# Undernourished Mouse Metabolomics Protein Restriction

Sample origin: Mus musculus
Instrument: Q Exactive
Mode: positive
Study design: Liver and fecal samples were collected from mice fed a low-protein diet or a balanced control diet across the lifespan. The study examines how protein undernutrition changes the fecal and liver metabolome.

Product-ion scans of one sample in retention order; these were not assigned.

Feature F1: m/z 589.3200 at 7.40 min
strong (>30%): 180.107 299.148 303.179
medium (5-30%): 124.080 225.109 271.152 297.132 301.161 464.231 465.235 589.319
weak (<5%): 54.986 56.937 70.974 138.096 211.129 212.137 240.131 250.784 284.120 346.201 484.708

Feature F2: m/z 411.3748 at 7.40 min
strong (>30%): 149.101 189.133
medium (5-30%): 69.072 84.083 93.073 95.088 121.105 174.109 175.117 203.149 411.373
weak (<5%): 161.138 176.005 183.189 221.963 306.201 320.723

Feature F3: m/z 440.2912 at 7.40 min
strong (>30%): 299.267
medium (5-30%): 57.072 62.062 71.088 81.072 85.104 95.088 268.271 379.234 422.279
weak (<5%): 55.056 57.035 67.056 69.072 83.088 98.987 109.105 123.121 124.020 155.015 178.989 216.069 225.228 328.335 440.293

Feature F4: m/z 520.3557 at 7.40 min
strong (>30%): 86.099 104.110 184.079
medium (5-30%): 60.083 71.075 81.072 125.004 502.342 520.356
weak (<5%): 57.072 67.056 69.072 95.088 98.987 107.089 133.105 150.060 191.201 280.117 414.033 455.805 471.009

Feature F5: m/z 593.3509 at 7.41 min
strong (>30%): 180.108 301.164
medium (5-30%): 214.152 273.168 305.195 593.347
weak (<5%): 53.973 83.087 94.068 108.084 120.085 121.093 126.095 134.100 138.096 162.096 167.099 179.981 227.125 241.141 242.149 259.152 299.149 300.152 302.166 344.182 467.253 468.260

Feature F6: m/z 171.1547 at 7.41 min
strong (>30%): 72.047 89.074 171.154
medium (5-30%): 55.056 83.088
weak (<5%): 100.115 160.135

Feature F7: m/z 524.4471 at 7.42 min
strong (>30%): 126.026 149.101 165.096
medium (5-30%): 55.056 67.056 69.072 79.057 81.073 93.073 95.089 105.073 109.105 119.089 121.105 189.097 203.113 205.129 399.300 425.354 443.363
weak (<5%): 107.089 135.121 137.100 145.106 186.004 187.118 205.914 371.265

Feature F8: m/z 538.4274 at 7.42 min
strong (>30%): 165.096 439.333 457.345
medium (5-30%): 55.056 67.056 68.912 69.072 81.072 95.088 95.897 109.104 121.105 149.101 203.112 205.128 394.113

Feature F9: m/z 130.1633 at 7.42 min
strong (>30%): 87.007 88.115 130.163
medium (5-30%): 57.072 74.099 78.001 113.967
weak (<5%): 74.026 84.083 86.009 86.099 96.012 112.970

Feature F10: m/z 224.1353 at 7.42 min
strong (>30%): 93.073 113.967 141.963 159.974 165.060 224.135
medium (5-30%): 56.944 58.067 60.083 72.939 79.057 90.950 91.057 97.972 119.053 121.069 131.978 155.980 200.979
weak (<5%): 77.041 95.052 96.941 103.057 105.048 114.952 137.968 156.987 177.962

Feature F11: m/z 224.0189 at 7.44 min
strong (>30%): 79.057 93.073 113.967 121.068 141.963 159.974 165.060
medium (5-30%): 56.944 58.067 60.083 72.939 91.057 95.052 97.972 103.057 119.053 131.979 155.979 177.962 200.978
weak (<5%): 77.041 90.950 105.048 114.952 132.963 137.969 156.987 182.991

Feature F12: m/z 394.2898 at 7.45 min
strong (>30%): 81.072 93.073 95.088 109.105 122.031 149.137
medium (5-30%): 55.056 67.056 69.072 76.024 79.057 82.888 84.891 97.104 105.073 107.089 119.089 121.105 123.121 133.105 135.121 163.153 177.170 324.182 380.153

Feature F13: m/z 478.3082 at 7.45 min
strong (>30%): 62.062 95.089 165.096 337.283
medium (5-30%): 55.056 67.056 69.072 79.056 81.072 83.088 91.057 93.073 98.987 105.073 107.089 109.105 119.089 123.121 136.093 137.100 149.101 164.088 203.112 205.128 306.289 442.359 460.297 460.368

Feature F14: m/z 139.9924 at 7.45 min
strong (>30%): 116.976
medium (5-30%): 57.937 58.067 69.072 70.067 83.063 139.992
weak (<5%): 51.047 55.031 68.889 72.083 98.987

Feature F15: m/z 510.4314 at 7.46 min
strong (>30%): 149.101 151.080 189.133
medium (5-30%): 69.072 81.072 95.089 123.084 165.096 175.117 177.096 191.113 205.129 379.203 393.217 411.329 411.375 429.348 451.224 452.231 457.345
weak (<5%): 79.084 135.085 242.304 258.277 271.083 441.131 484.028

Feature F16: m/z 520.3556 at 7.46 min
strong (>30%): 86.099 104.110 184.079 520.356
medium (5-30%): 60.083 125.004 502.342
weak (<5%): 67.056 69.072 71.075 81.072 95.088 98.987 109.104 241.791 255.881

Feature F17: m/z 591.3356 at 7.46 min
strong (>30%): 180.107 301.164
medium (5-30%): 124.080 214.153 273.167 299.148 300.152 303.179 466.247 467.250
weak (<5%): 94.068 108.084 120.085 121.092 137.097 138.096 211.129 212.100 213.108 213.147 240.130 241.140 242.148 271.152 521.290 531.393 591.330

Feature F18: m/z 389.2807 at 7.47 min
strong (>30%): 165.096
medium (5-30%): 55.056 67.056 69.072 81.072 83.088 93.073 95.089 97.104 107.089 109.104 135.085 135.121 137.100 149.101 175.118 177.096 191.112 203.113 205.129 343.274 371.268 389.279
weak (<5%): 91.057 137.064 188.982 192.951 353.262

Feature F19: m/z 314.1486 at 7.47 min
strong (>30%): 268.105
medium (5-30%): 184.118 212.114 286.116
weak (<5%): 57.072 96.967 119.088 215.146 219.002 286.272 314.147

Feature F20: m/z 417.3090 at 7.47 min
strong (>30%): 60.046 106.053 116.038 145.065 312.262 399.297
medium (5-30%): 55.056 57.072 69.072 70.031 71.088 81.072 83.088 88.042 93.073 95.088 97.104 121.104 163.076 219.218 237.228 266.255 284.267 381.284
weak (<5%): 67.056 78.893 95.858 97.068

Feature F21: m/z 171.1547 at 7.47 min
strong (>30%): 72.047 89.074 171.154
medium (5-30%): 55.056 83.088
weak (<5%): 100.115 128.863

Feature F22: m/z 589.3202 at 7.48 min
strong (>30%): 180.107 299.148 303.180 464.234
medium (5-30%): 124.079 136.116 139.108 168.142 207.000 211.128 212.139 225.109 271.152 297.132 301.164 329.795 333.191 346.201 465.237 589.322

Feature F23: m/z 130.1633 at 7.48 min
strong (>30%): 87.007 88.115 130.163
medium (5-30%): 57.072 74.099 78.001 113.967
weak (<5%): 74.026 84.083 85.067 86.009 86.099 96.012

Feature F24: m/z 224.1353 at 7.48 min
strong (>30%): 93.073 113.967 141.963 159.974 165.060 224.135
medium (5-30%): 56.944 58.067 60.083 72.939 79.057 91.057 97.972 119.053 121.069 131.978 155.979 177.962 200.979
weak (<5%): 53.040 73.067 90.950 95.052 105.048 114.952 137.968 156.988 182.990

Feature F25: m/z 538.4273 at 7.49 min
strong (>30%): 165.096 457.344
medium (5-30%): 67.056 81.072 95.088 107.089 109.105 132.997 139.116 147.122 149.101 177.212 205.130 289.743 439.333 453.309 475.357 479.358

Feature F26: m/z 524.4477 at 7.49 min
strong (>30%): 149.101 165.096 443.367
medium (5-30%): 67.056 69.072 79.947 81.072 93.073 95.088 97.104 107.089 109.104 121.104 126.026 137.101 205.128 311.673 323.007 399.300 425.354

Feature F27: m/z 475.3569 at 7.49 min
strong (>30%): 165.096
medium (5-30%): 55.056 69.072 81.072 93.073 95.088 109.105 119.089 123.121 133.105 135.121 149.100 191.112 205.129 379.080
weak (<5%): 55.950 67.056 69.040 79.057 107.089 147.122 203.113 257.128 268.129

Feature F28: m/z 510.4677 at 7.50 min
strong (>30%): 149.101 151.080 189.133 191.112
medium (5-30%): 69.072 81.072 95.088 165.096 175.117 203.150 205.129 411.374 429.349 452.233 478.683
weak (<5%): 50.065 55.056 93.072 243.198 287.850

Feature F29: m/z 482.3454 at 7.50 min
strong (>30%): 57.072 71.088 95.089 285.251
medium (5-30%): 55.056 67.056 69.072 81.072 83.088 85.031 85.104 97.104 109.104 149.101 150.104 151.080 211.213 303.262 333.943
weak (<5%): 57.036 92.014 93.073 107.089 356.877 356.929

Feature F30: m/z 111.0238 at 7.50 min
strong (>30%): 88.007 97.013
medium (5-30%): 70.067 87.007 93.048
weak (<5%): 79.001 83.063 106.018

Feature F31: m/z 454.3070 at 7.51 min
strong (>30%): 57.072 313.283
medium (5-30%): 57.035 67.056 69.072 71.088 81.072 83.088 85.104 95.088 109.105
weak (<5%): 55.056 89.062 97.104 103.079 123.121 190.073 257.254 282.288 411.303

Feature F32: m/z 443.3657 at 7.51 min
strong (>30%): 149.101 165.096
medium (5-30%): 55.056 67.056 69.072 81.072 93.073 95.089 107.089 109.105 119.089 123.121 137.100 137.136 177.097 205.128 425.354 443.362
weak (<5%): 57.072 79.056 83.088 97.104 135.121 151.080 159.122 191.113 203.113 291.275

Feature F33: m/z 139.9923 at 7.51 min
strong (>30%): 58.067 116.976
medium (5-30%): 57.937 70.067 83.063 111.972
weak (<5%): 54.895 69.072

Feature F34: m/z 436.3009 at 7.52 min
strong (>30%): 149.101
medium (5-30%): 55.056 67.056 69.072 79.057 81.072 91.057 93.073 95.088 105.073 107.089 109.105 117.073 119.089 121.105 129.074 131.090 133.105 137.064 143.090 145.105 157.105 169.106 237.192 373.285
weak (<5%): 151.080 159.122 177.095

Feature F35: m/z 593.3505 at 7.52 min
strong (>30%): 180.107 301.164
medium (5-30%): 273.168 302.167
weak (<5%): 83.088 108.084 120.084 121.092 124.080 126.095 138.095 167.099 181.111 213.145 214.152 227.124 241.140 242.148 258.143 259.151 299.149 300.151 303.172 304.182 305.195 466.246 467.253 593.347

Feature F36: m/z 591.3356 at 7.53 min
strong (>30%): 180.107 301.164
medium (5-30%): 124.079 273.168 299.148 303.179 466.247 467.251
weak (<5%): 120.084 121.092 134.100 138.095 199.128 213.108 213.143 214.153 227.125 241.140 242.149 256.128 259.152 300.151 302.166 333.193 591.328

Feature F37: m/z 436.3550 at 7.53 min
strong (>30%): 149.101
medium (5-30%): 67.056 79.057 81.072 91.057 93.073 95.088 105.073 117.073 119.089 121.105 129.074 131.090 133.105 151.080 159.122 237.191 373.285
weak (<5%): 55.056 69.072 75.029 107.089 109.105 137.064 141.074 143.089 169.106 177.096

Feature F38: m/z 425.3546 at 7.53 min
strong (>30%): 165.096
medium (5-30%): 55.056 67.056 69.072 81.072 83.088 95.088 109.104 123.121 137.100 149.101 191.113 205.128 425.353
weak (<5%): 57.072 93.072 97.104 107.089 111.121 119.089 135.121 137.137 163.117 177.096 189.096 244.167 289.230 300.926

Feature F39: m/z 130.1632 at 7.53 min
strong (>30%): 87.007 88.115 130.163
medium (5-30%): 57.072 74.099 78.001 113.967
weak (<5%): 74.026 84.047 84.083 85.067 86.009 86.099 88.009 96.012 112.970

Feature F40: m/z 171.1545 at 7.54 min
strong (>30%): 72.047 89.074 171.154
medium (5-30%): 55.056 83.088
weak (<5%): 103.104

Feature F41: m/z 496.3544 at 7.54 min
strong (>30%): 86.099 184.079
medium (5-30%): 60.083 125.004 165.096
weak (<5%): 57.072 71.075 81.072 95.088 98.987 104.110 135.085 149.101 177.096 460.362 478.340 496.355

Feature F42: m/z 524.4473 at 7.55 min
strong (>30%): 165.096 425.354 443.365
medium (5-30%): 55.056 67.056 69.072 81.072 83.088 95.088 109.105 149.101 203.113 205.128
weak (<5%): 57.072 93.073 107.089 111.120 121.105 123.120 135.121 137.100 137.137 177.096 189.096 191.112 219.145 231.144 301.224

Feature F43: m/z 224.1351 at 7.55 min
strong (>30%): 93.073 113.967 165.060 224.135
medium (5-30%): 56.944 58.067 60.083 72.939 79.057 91.057 97.972 119.053 121.069 131.978 141.963 155.980 159.974 200.979
weak (<5%): 53.040 73.067 90.950 95.052 103.058 105.048 114.952 137.968 156.987 177.962

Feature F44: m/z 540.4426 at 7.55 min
strong (>30%): 165.096
medium (5-30%): 55.056 67.056 69.072 81.073 93.073 95.089 102.095 105.073 109.104 121.068 123.121 139.080 203.113 205.129 283.272 401.320 441.349 459.362 477.372 540.442
weak (<5%): 79.057 107.089 137.100 149.102 154.855 191.152 491.387

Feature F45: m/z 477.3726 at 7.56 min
strong (>30%): 165.096
medium (5-30%): 69.072 81.072 95.089 109.105 119.089 137.100 149.101 177.096 191.112 205.129 459.359
weak (<5%): 55.056 57.072 67.056 79.057 93.073 105.073 107.089 121.105 123.121 135.084 135.121 139.080 163.116 327.983 401.314 477.374

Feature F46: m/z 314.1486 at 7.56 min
strong (>30%): 268.105
medium (5-30%): 184.117 212.113 286.115
weak (<5%): 59.083 279.237

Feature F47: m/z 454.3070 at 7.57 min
strong (>30%): 57.072 313.283
medium (5-30%): 57.035 71.088 81.072 83.088 85.104 95.088 109.104
weak (<5%): 55.056 62.062 67.056 69.072 89.062 97.104 103.078 123.120 137.137 239.244 257.255 282.288

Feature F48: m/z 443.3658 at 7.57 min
strong (>30%): 165.096
medium (5-30%): 55.056 67.056 69.072 81.072 83.088 95.088 109.104 123.120 137.100 137.137 149.101 177.097 191.112 203.113 205.128 425.353
weak (<5%): 57.072 93.073 97.104 107.089 111.120 119.089 121.105 163.117 203.149 231.145 443.362

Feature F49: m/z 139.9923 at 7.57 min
strong (>30%): 58.067 116.976
medium (5-30%): 57.937 70.067 83.063
weak (<5%): 69.072 98.964 110.945 139.992

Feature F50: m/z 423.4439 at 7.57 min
strong (>30%): 58.067 84.083 123.121 423.443
medium (5-30%): 57.072 81.072
weak (<5%): 67.056 95.088 140.149 150.892 284.303 350.351 361.748 406.416

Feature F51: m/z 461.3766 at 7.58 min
strong (>30%): 165.096
medium (5-30%): 55.056 67.056 69.072 81.072 83.088 93.073 95.088 107.089 109.105 119.089 123.121 137.100 137.136 149.101 177.096 191.112 203.114 205.128 425.353 443.364
weak (<5%): 97.104 121.105 149.137 163.117 217.128 219.144 231.145
